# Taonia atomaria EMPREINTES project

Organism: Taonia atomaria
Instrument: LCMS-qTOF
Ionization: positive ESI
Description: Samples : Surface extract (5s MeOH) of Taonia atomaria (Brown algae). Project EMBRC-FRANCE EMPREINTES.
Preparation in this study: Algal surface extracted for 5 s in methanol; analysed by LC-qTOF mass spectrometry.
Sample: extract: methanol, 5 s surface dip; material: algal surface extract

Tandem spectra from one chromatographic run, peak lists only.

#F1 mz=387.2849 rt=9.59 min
m/e: 387.2847 81.0634 131.0090 167.0317 149.0209 95.0850 69.0564 385.2908 121.1073 82.0675 137.1402 185.0415 93.0679 109.1051 107.0887 79.0467 57.0469 150.0241 135.1246 112.9953 190.0470 223.0557 182.0996 168.0352 83.0047 56.9419 67.0396 123.1223
I: 999 217 128 127 84 56 51 25 23 22 20 18 16 15 11 10 10 9 9 9 9 8 8 8 8 7 7 7

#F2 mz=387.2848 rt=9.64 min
m/e: 387.2846 81.0633 167.0317 131.0090 149.0208 385.2903 95.0854 69.0563 137.1404 185.0412 121.1070 82.0675 93.0690 57.0466 135.1240 107.0888 149.1413 98.9852 83.0802 56.9417 331.2139 112.9948 83.0048 347.2552 91.0512 132.0126 119.0910 171.0233
I: 999 153 105 75 52 50 38 33 21 20 19 16 15 14 11 9 9 8 8 7 7 7 7 6 6 5 5 5

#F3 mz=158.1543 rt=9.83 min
m/e: 58.0429 57.0467 99.0445 102.1294 85.0599 123.1231 81.0632 83.0434 113.0402 60.0244 54.9929 95.0849
I: 999 220 214 204 199 153 57 45 43 42 38 34

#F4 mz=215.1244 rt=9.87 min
m/e: 172.1786 150.0222 138.9993 125.0092 69.0562 84.9552 57.0465 166.0385 169.9604 148.0268 74.0498 176.0236 95.0846 132.0115 133.9380 55.0296 173.1830 162.0148 81.0637 158.0125 97.0069 116.9808 106.9949 213.1159 109.1054 171.9565 130.0161 83.0797
I: 999 567 340 333 320 297 241 238 216 211 210 200 195 183 151 147 121 116 101 98 91 87 85 83 82 81 78 77

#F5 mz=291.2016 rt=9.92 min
m/e: 109.1048 119.0912 67.0393 145.1096 157.1102 105.0724 81.0633 183.1256 93.0684 110.1083 143.0936 199.1561 107.0886 83.0799 171.1259 185.1413 197.1402 173.1418 131.0927 133.1084 79.0466 91.0521 195.1252 95.0852 144.1010 85.0967 159.1255 206.1462
I: 999 146 144 143 124 123 101 99 95 93 86 82 78 70 67 67 64 60 58 57 55 54 51 49 49 45 43 41

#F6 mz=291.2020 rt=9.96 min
m/e: 109.1048 67.0392 145.1092 105.0727 119.0911 157.1102 81.0631 183.1259 110.1086 93.0686 143.0937 171.1257 199.1559 107.0883 185.1416 91.0521 131.0928 133.1087 173.1410 169.1100 83.0798 144.1015 197.1408 95.0851 209.1400 158.1165 198.1475 195.1250
I: 999 149 143 139 136 136 119 112 105 89 86 84 73 72 72 69 68 66 61 56 53 52 50 50 48 46 46 45

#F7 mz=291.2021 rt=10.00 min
m/e: 109.1048 67.0391 105.0728 119.0907 145.1098 157.1099 81.0630 251.1685 183.1254 110.1082 93.0685 95.0848 289.1642 199.1564 85.0964 133.1091 209.1393 131.0929 79.0467 195.1102 143.0932 69.0556 171.1253 197.1406 185.1418 169.1101 55.0294 83.0803
I: 999 183 167 163 149 134 125 116 106 98 95 93 93 91 91 85 83 82 81 80 77 70 69 66 62 61 59 57

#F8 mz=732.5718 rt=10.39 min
m/e: 730.6276 184.0823 406.3264
I: 999 90 53

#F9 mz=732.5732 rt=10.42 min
m/e: 730.6277 184.0826 406.3282 428.3362 446.3483 504.3748
I: 999 115 59 51 46 36

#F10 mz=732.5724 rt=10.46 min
m/e: 730.6268 184.0828 406.3259 428.3347 446.3472 504.3719
I: 999 216 108 104 97 77

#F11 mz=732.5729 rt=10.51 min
m/e: 730.6274 184.0828 406.3264 446.3483 627.5267 428.3354 504.3764
I: 999 573 241 211 173 159 144

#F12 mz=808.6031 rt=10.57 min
m/e: 806.6929 184.0823 504.3719 471.3086 522.3854 311.2577 313.2742 703.5774 505.3785 406.3243
I: 999 486 240 151 123 99 97 93 79 77
